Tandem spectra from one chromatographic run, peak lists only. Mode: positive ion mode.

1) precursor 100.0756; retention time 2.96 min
TALL (over 40%): 100.075

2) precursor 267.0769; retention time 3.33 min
MEDIUM (10 to 40%): 101.945, 121.059, 121.082, 132.066, 168.897, 176.054, 184.982, 191.011, 192.019 | TALL (over 40%): 103.052, 107.048, 108.056, 136.058, 181.094

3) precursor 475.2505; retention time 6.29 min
SHORT (up to 10%): 107.976, 130.063, 220.047, 268.050, 269.042, 273.062 | MEDIUM (10 to 40%): 125.069, 182.101, 219.043, 227.136, 265.085, 267.047 | TALL (over 40%): 181.096, 249.120

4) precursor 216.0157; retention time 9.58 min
SHORT (up to 10%): 105.044, 106.028, 107.036, 108.044, 110.005, 111.013, 121.039, 133.039, 138.000, 138.024 | MEDIUM (10 to 40%): 134.047, 165.011 | TALL (over 40%): 137.016, 166.019

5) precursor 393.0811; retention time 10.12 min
SHORT (up to 10%): 122.060, 198.059, 274.078, 277.064, 301.064, 334.098 | MEDIUM (10 to 40%): 185.051, 289.064, 292.088, 302.072, 306.104, 316.088 | TALL (over 40%): 304.089, 320.083

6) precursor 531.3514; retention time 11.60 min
SHORT (up to 10%): 127.111, 137.095, 138.064, 162.099, 166.060, 207.123, 225.196, 406.303, 458.333, 513.341 | MEDIUM (10 to 40%): 110.071, 112.111 | TALL (over 40%): 235.118, 531.352

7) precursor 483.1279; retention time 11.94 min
SHORT (up to 10%): 122.059, 123.067, 138.054, 198.059, 289.099, 292.087, 306.103, 334.098, 336.112 | MEDIUM (10 to 40%): 185.051, 302.072, 316.087 | TALL (over 40%): 304.088, 320.083

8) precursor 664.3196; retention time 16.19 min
SHORT (up to 10%): 137.046, 138.055, 141.127, 239.235, 334.101, 335.108, 523.469 | MEDIUM (10 to 40%): 122.060, 185.051, 481.284 | TALL (over 40%): 152.070, 184.041, 368.085, 664.320

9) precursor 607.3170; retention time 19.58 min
SHORT (up to 10%): 122.059, 229.020, 294.077, 305.088, 307.086, 321.086, 334.090, 336.113, 337.112, 607.312 | MEDIUM (10 to 40%): 152.068, 320.079 | TALL (over 40%): 366.070, 367.072

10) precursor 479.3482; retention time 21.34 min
MEDIUM (10 to 40%): 133.028, 167.085, 208.087, 209.095, 210.067, 237.084, 238.087, 461.319 | TALL (over 40%): 194.072, 197.060, 223.075, 225.090, 233.095, 251.107

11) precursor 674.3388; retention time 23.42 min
SHORT (up to 10%): 162.069 | MEDIUM (10 to 40%): 149.035, 185.054, 264.056, 288.099, 367.071, 399.231, 432.279, 450.094, 474.296, 476.322, 646.339 | TALL (over 40%): 366.070, 674.342

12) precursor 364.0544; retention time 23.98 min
MEDIUM (10 to 40%): 165.993, 301.064, 331.070 | TALL (over 40%): 260.060, 270.028, 280.068, 289.070, 291.052, 297.055, 298.021, 302.075, 304.052, 320.023, 349.029

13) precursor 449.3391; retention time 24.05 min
MEDIUM (10 to 40%): 161.055, 165.067, 179.082, 182.080, 187.076, 196.091, 220.081 | TALL (over 40%): 105.032, 171.079, 193.094, 197.098, 212.077, 213.083, 225.091

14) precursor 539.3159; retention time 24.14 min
MEDIUM (10 to 40%): 154.039, 193.031, 194.067, 223.070, 225.088, 227.053, 237.087 | TALL (over 40%): 157.063, 195.077, 247.107, 251.101, 281.291, 282.280, 351.262

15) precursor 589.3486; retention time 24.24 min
SHORT (up to 10%): 121.098, 141.065, 237.081, 251.099, 333.078, 379.227 | MEDIUM (10 to 40%): 112.064, 129.021, 133.066, 211.074, 235.077, 251.192, 447.316 | TALL (over 40%): 155.033

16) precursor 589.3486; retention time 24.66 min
SHORT (up to 10%): 107.080, 113.025, 197.059, 209.056, 237.088, 252.110, 277.210, 281.041 | MEDIUM (10 to 40%): 101.042, 163.142, 225.085, 235.075, 583.657 | TALL (over 40%): 155.033

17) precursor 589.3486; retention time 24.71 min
SHORT (up to 10%): 199.071, 211.073, 213.087, 237.088, 249.051, 251.102, 273.091, 336.127, 536.097 | MEDIUM (10 to 40%): 121.098, 122.109, 235.074, 245.092 | TALL (over 40%): 155.033

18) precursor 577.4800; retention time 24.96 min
MEDIUM (10 to 40%): 109.096, 161.133, 495.511 | TALL (over 40%): 105.066, 113.058, 121.099, 125.096, 149.093, 211.091, 223.073, 238.084, 266.116, 351.131, 447.327

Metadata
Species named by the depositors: Environmental
Acquired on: Agilent 6545 LC/Q-TOF
Medium: GAM medium
Treatment: Pantoprazole
Data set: Drug metabolism by the human gut microbiome
Accession: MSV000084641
